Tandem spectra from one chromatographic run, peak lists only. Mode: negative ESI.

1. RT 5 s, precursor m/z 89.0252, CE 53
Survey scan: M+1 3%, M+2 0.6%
71.014 29
87.009 19
89.025 999

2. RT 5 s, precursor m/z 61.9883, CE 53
61.988 999

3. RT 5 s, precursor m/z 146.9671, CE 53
61.988 999

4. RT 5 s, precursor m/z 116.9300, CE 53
76.033 39
85.987 43
99.927 999
116.930 546

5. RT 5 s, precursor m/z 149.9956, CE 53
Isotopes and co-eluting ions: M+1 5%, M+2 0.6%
67.164 445
69.958 384
106.006 802
149.996 999

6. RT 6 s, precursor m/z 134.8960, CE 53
54.655 90
55.836 82
56.388 84
57.696 94
75.383 87
90.789 98
99.927 592
101.600 104
122.479 102
125.192 103
134.896 999

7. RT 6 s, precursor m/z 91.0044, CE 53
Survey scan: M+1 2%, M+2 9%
51.906 802
58.103 999
61.500 911
67.471 901
85.272 928

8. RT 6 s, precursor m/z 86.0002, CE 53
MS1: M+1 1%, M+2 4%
57.069 128
62.089 120
86.000 999

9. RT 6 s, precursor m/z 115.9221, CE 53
60.585 930
75.157 855
78.584 940
85.535 942
90.236 999

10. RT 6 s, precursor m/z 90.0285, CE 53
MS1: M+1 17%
53.183 243
57.414 197
60.909 222
68.310 248
90.028 999

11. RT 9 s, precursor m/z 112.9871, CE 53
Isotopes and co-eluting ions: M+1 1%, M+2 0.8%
54.361 141
66.640 131
66.849 161
68.996 999
98.030 167
101.989 159

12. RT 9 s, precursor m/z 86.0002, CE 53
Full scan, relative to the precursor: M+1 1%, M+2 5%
50.550 941
59.154 999
62.965 960

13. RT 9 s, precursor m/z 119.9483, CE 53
61.988 999
72.545 57

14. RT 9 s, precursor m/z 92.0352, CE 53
51.523 342
52.085 341
70.820 309
74.580 350
75.897 313
92.035 999

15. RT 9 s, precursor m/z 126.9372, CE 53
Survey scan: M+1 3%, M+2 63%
52.365 394
56.142 435
60.872 376
62.074 376
78.712 395
82.947 999
84.776 477
101.591 493
122.384 424

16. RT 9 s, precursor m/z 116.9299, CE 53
50.505 782
53.047 867
54.975 860
57.450 802
66.577 999
68.816 912

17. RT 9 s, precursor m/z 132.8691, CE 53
52.064 288
92.891 463
97.904 430
132.869 999

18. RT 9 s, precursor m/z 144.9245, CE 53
55.011 999
58.359 998
59.545 878
80.649 975

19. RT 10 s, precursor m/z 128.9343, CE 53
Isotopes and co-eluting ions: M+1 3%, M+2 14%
55.354 660
59.581 766
60.871 999
73.365 703
97.137 813

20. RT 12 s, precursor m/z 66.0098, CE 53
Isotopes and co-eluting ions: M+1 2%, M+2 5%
55.282 51
66.010 999

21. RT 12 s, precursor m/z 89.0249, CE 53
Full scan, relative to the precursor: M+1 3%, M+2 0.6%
71.014 29
87.009 22
89.025 999

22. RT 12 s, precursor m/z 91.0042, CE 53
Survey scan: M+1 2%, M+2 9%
56.000 856
61.808 802
63.604 836
70.028 880
79.724 919
81.613 999

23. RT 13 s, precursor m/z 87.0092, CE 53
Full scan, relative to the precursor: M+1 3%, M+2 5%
65.687 999

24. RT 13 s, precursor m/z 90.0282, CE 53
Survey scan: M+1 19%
53.427 334
58.508 355
65.291 316
71.439 297
78.224 322
90.029 999

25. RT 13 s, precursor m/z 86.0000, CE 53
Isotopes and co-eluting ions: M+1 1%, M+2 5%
73.499 306
84.354 301
86.000 999

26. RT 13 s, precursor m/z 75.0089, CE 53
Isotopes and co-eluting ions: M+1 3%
51.808 271
54.334 310
75.009 999

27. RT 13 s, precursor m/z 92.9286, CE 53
53.547 805
60.589 694
65.014 999
65.998 933
81.655 775

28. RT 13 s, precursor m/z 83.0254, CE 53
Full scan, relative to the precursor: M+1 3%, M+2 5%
52.829 339
62.421 355
68.723 475
71.757 403
83.026 999

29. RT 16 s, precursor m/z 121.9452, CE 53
61.986 152
61.988 999
62.698 150
63.345 157
64.222 172
91.976 198
92.357 183

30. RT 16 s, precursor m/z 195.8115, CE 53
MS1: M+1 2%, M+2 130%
117.150 287
160.843 999
180.918 265
195.812 358

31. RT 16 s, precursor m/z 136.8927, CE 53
54.559 316
59.062 349
60.431 327
67.423 322
73.774 451
84.293 364
99.927 579
136.893 999

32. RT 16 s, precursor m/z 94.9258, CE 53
66.805 999
87.941 923
88.035 941

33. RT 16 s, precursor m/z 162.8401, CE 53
55.000 597
55.814 619
61.988 999
79.698 631
98.059 638
115.483 775
139.241 637

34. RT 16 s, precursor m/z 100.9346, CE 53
55.975 856
57.022 876
77.988 999

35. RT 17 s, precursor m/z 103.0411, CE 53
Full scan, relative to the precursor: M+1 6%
53.942 869
79.993 902
93.004 999
99.936 864

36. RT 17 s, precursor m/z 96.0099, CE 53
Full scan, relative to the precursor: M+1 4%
50.003 411
51.186 230
66.213 253
68.014 999
70.922 294
77.439 301
83.291 266
92.828 340

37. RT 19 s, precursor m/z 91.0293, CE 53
53.861 903
73.146 879
79.040 999
81.703 979

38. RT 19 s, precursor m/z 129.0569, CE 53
58.088 468
84.944 999
85.054 651
122.015 547
122.908 541
125.169 497

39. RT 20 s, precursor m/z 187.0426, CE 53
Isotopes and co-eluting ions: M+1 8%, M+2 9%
55.928 367
87.956 312
115.022 999
187.042 794

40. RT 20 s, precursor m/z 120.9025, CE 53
53.830 853
78.634 877
95.418 919
104.719 999

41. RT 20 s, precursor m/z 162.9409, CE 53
58.072 357
61.988 999
81.074 454
110.874 452

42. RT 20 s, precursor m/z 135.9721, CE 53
65.945 645
91.976 999
100.064 608
103.002 732

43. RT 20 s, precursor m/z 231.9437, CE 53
55.457 763
55.877 860
56.889 641
57.573 705
60.674 832
61.988 999
69.570 795
106.849 756
198.476 945

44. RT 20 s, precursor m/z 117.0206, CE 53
68.410 84
75.060 86
95.372 74
99.927 999
110.590 89

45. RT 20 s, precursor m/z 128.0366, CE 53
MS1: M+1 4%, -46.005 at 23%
50.692 758
52.207 611
52.362 605
55.345 649
58.792 715
63.973 721
77.925 857
91.974 999
115.489 775

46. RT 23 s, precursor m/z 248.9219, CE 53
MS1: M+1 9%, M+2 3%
54.505 806
66.546 895
85.251 826
112.386 999
113.115 892
138.792 945
150.122 938
164.683 930
165.014 954

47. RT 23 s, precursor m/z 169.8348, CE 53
51.196 567
51.836 633
54.735 689
66.324 742
87.682 773
124.605 764
134.867 999

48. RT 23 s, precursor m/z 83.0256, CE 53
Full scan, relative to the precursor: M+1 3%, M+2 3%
52.788 374
55.652 442
72.786 408
75.092 417
80.142 474
83.026 999

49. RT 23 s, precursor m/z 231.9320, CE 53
61.988 999
133.113 451
184.902 449
186.972 466

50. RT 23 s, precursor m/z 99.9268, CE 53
58.300 424
91.976 999
99.927 792

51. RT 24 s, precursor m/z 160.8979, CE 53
76.263 803
102.787 942
102.870 952
127.260 907
134.701 956
147.728 999

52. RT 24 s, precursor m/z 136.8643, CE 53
64.966 631
79.949 528
93.035 999
99.927 668

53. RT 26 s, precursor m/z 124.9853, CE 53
50.964 629
61.988 999
103.546 875

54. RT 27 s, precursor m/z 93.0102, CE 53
65.014 871
69.521 559
69.629 649
93.010 999

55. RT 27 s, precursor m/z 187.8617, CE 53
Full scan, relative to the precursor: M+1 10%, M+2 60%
61.988 999
68.258 808
91.976 958
95.087 809
146.706 891

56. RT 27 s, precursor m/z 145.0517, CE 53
50.358 749
53.191 776
54.118 741
63.876 782
69.543 766
69.578 999
81.386 851

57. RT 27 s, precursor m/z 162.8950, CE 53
52.137 810
55.422 968
73.827 874
74.390 945
93.963 999
103.304 901

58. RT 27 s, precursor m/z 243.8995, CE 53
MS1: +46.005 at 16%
61.988 999
88.053 539
99.927 893
103.935 566
121.893 625
187.137 548
213.851 602

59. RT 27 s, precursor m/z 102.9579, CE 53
59.338 868
62.586 952
70.418 999
83.506 916
87.411 899
101.220 864

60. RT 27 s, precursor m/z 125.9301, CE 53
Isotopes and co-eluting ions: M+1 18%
52.954 755
55.734 842
60.240 802
70.520 907
71.101 931
76.297 925
78.533 999
83.024 903
90.155 855
119.418 930

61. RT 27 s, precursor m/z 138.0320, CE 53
50.431 714
51.998 796
52.462 742
57.252 796
59.550 775
60.354 790
63.195 883
63.994 844
65.705 774
76.845 862
84.284 865
121.667 999

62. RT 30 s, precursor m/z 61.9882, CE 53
61.988 999

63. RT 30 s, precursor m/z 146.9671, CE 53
61.257 22
61.988 999
76.369 21
103.074 20
115.067 23

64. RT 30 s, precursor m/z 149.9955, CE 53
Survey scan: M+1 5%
67.097 555
103.053 550
106.006 905
149.995 999

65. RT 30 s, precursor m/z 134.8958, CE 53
99.927 728
115.104 148
134.896 999

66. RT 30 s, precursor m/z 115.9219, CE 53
56.156 808
57.731 746
66.021 811
67.436 779
83.684 947
87.038 853
88.178 999
94.437 934

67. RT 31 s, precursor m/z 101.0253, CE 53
54.386 802
60.185 999
61.418 935
67.103 924
72.761 888
74.725 994
89.256 944

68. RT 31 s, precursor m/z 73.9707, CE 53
52.461 906
60.318 925
61.131 999
65.589 922
67.084 905

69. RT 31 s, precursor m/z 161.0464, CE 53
57.861 884
114.952 834
138.236 999

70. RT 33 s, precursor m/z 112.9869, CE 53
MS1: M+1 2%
68.996 999
71.975 206
81.856 246

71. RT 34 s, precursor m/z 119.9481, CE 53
55.975 45
61.988 999
69.151 47
77.833 38
84.132 42
96.718 46
116.559 40

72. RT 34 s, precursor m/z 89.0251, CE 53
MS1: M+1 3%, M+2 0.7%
58.887 10
71.014 33
87.009 24
89.025 999

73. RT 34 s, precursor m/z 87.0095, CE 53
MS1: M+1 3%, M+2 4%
52.997 903
54.373 914
56.094 911
84.718 999

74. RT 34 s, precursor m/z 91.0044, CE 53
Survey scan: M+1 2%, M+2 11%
52.316 999
55.917 828
58.802 874
60.339 712
64.947 789

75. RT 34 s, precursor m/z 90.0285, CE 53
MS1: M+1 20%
60.254 357
78.691 311
80.245 306
90.028 999

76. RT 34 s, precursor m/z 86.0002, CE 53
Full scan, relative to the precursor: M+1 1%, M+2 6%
50.730 161
53.504 139
53.681 142
57.963 147
64.838 155
86.000 999

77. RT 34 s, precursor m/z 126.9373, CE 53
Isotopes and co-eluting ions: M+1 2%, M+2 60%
58.449 237
60.305 242
70.184 251
76.053 295
82.947 999
86.125 330
91.604 287
104.619 250
113.007 329

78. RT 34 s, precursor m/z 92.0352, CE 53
50.217 301
58.270 352
64.331 335
75.453 386
78.293 362
92.035 999

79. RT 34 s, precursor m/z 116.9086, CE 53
73.030 109
76.076 83
99.927 999
109.118 97

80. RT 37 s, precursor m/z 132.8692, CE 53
52.361 231
63.773 274
69.738 255
76.449 274
91.973 999
105.429 296
132.869 915

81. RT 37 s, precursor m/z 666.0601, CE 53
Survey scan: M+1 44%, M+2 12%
56.012 76
79.112 87
91.973 115
99.927 333
109.935 97
133.971 86
170.911 97
184.042 450
193.066 149
359.002 128
439.099 94
519.967 98
666.061 999

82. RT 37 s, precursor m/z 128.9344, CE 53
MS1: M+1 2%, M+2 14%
59.456 539
79.862 512
91.973 999
107.976 631

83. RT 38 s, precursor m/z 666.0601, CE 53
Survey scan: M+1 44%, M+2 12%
59.980 306
82.881 299
83.089 379
98.089 317
99.927 999
184.041 937
185.044 354
215.986 364
266.259 402
609.445 420
646.224 416

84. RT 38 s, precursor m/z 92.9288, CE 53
58.234 885
63.856 918
65.163 999
66.036 794
73.163 816
73.973 894

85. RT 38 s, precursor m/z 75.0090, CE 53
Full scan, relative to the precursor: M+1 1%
57.228 425
57.393 436
58.784 385
75.009 999

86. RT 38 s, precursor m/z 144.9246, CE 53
54.971 407
64.572 467
99.699 506
115.922 999
119.247 496

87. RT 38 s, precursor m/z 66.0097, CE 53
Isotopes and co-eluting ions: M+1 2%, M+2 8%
55.113 55
61.386 61
62.735 57
66.010 999

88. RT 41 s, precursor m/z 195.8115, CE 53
51.238 251
54.588 235
67.409 290
74.356 257
91.975 308
111.199 276
160.843 999

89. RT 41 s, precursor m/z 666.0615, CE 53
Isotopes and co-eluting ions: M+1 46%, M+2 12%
70.877 274
91.975 999
99.927 319
115.073 281
184.042 512
336.077 351

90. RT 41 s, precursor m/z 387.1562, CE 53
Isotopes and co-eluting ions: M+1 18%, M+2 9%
71.319 224
301.435 274
387.158 999

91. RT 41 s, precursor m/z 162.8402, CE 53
56.283 292
73.717 304
76.582 399
82.364 338
86.751 360
91.973 999
91.978 629
98.212 398
113.243 322
156.334 400

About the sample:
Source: Rattus norvegicus
Instrument: Thermo Q Exactive Orbitrap
Study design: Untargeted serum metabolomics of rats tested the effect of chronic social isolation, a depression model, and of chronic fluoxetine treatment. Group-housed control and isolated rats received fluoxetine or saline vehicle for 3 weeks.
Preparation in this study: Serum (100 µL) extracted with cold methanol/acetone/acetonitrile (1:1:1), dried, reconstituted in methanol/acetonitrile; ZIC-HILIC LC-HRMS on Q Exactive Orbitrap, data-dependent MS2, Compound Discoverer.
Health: control (group housed)
Time: 3 weeks treatment
Dose: 15 mg/kg/day
Treatment: fluoxetine
Material: serum
Study: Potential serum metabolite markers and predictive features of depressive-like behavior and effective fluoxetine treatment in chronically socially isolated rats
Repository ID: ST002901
